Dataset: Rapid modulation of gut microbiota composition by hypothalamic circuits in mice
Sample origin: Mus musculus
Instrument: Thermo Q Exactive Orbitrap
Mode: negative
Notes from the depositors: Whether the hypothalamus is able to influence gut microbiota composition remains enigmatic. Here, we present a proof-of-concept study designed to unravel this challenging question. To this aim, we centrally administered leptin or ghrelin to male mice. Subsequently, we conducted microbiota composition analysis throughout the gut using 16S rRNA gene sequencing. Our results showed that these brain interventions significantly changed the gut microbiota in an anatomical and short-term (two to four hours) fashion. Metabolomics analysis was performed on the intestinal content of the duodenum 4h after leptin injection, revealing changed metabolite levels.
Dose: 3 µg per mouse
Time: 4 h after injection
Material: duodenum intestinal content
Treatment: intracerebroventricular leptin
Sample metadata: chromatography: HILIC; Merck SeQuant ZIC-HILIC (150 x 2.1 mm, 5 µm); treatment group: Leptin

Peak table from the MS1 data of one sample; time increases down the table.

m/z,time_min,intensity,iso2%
332.9476,3.05,1.6e5,-
136.9925,3.05,1.2e5,-
88.0045,3.05,5.8e4,-
237.0076,3.05,5.3e4,-
121.0307,3.05,4.6e4,-
166.0517,3.05,3.7e4,-
145.9247,3.05,3.3e4,-
193.0360,3.10,2.3e5,-
422.3274,3.16,3.9e5,-
160.8430,3.21,2.1e5,-
162.8402,3.21,2.1e5,-
512.3079,3.26,5.4e5,-
512.2289,3.26,4.3e5,-
223.0649,3.26,4.0e5,-
305.0811,3.26,1.8e5,-
512.2178,3.26,1.6e5,-
100.0048,3.26,1.6e5,-
373.1729,3.26,1.3e5,-
255.9921,3.26,1.2e5,-
409.1496,3.26,1.1e5,-
183.0054,3.26,1.1e5,-
106.0058,3.26,4.6e4,-
128.9302,3.26,3.9e4,-
133.0154,3.32,6.7e5,-
275.0228,3.32,6.4e5,-
723.4982,3.32,6.0e5,10
547.2940,3.32,5.9e5,-
120.9977,3.32,5.8e5,-
134.8958,3.32,5.1e5,-
130.9311,3.32,4.7e5,-
220.9628,3.32,4.6e5,-
124.5755,3.32,4.2e5,-
310.9316,3.32,4.2e5,-
541.2831,3.32,4.1e5,-
231.9319,3.32,3.9e5,-
242.0131,3.32,3.9e5,-
164.9872,3.32,3.9e5,-
247.0030,3.32,3.6e5,-
161.0464,3.32,3.2e5,-
144.9245,3.32,3.2e5,-
144.9929,3.32,3.1e5,-
84.0095,3.32,3.1e5,-
174.0238,3.32,2.8e5,-
312.9288,3.32,2.8e5,-
96.0099,3.32,2.6e5,-
128.0704,3.32,2.6e5,-
133.0518,3.32,2.3e5,-
517.2829,3.32,2.3e5,-
311.1686,3.32,2.3e5,-
193.0182,3.32,2.3e5,-
63.9925,3.32,2.2e5,-
302.1357,3.32,2.0e5,-
107.9950,3.32,2.0e5,-
325.1842,3.32,2.0e5,-
88.9885,3.32,1.8e5,-
359.0809,3.32,1.7e5,-
136.8927,3.32,1.6e5,-
339.2002,3.32,1.6e5,-
555.3003,3.32,1.6e5,-
145.0517,3.32,1.5e5,-
251.0594,3.32,1.4e5,-
79.9567,3.32,1.3e5,-
719.4665,3.32,1.3e5,-
166.0155,3.32,1.3e5,-
721.4824,3.32,1.2e5,-
482.2574,3.32,1.2e5,-
84.9435,3.32,1.2e5,-
172.0625,3.32,1.2e5,-
190.0729,3.32,1.1e5,-
116.9083,3.32,1.0e5,-
116.9297,3.32,1.0e5,-
124.8262,3.32,1.0e5,-
208.9862,3.32,9.8e4,-
62.9853,3.32,9.7e4,-
172.9422,3.32,9.3e4,-
138.9717,3.32,8.8e4,-
465.3044,3.32,7.9e4,-
200.0570,3.32,7.3e4,-
179.0392,3.32,7.2e4,-
885.5521,3.32,7.1e4,-
301.0151,3.32,7.0e4,-
157.8731,3.32,6.9e4,-
135.8958,3.32,6.7e4,-
125.0004,3.32,6.6e4,-
209.0132,3.32,6.6e4,-
338.1123,3.32,6.5e4,-
187.9425,3.32,6.3e4,-
173.0465,3.32,6.2e4,-
191.0204,3.32,6.2e4,-
183.0081,3.32,5.9e4,-
187.0257,3.32,5.8e4,-
747.4973,3.32,5.6e4,-
140.9874,3.32,4.9e4,-
162.0319,3.32,4.2e4,-
89.0018,3.32,3.7e4,-
159.0308,3.37,6.5e5,-
393.1953,3.37,4.9e5,-
265.1476,3.37,4.2e5,-
221.0128,3.37,3.9e5,-
199.0730,3.37,3.3e5,-
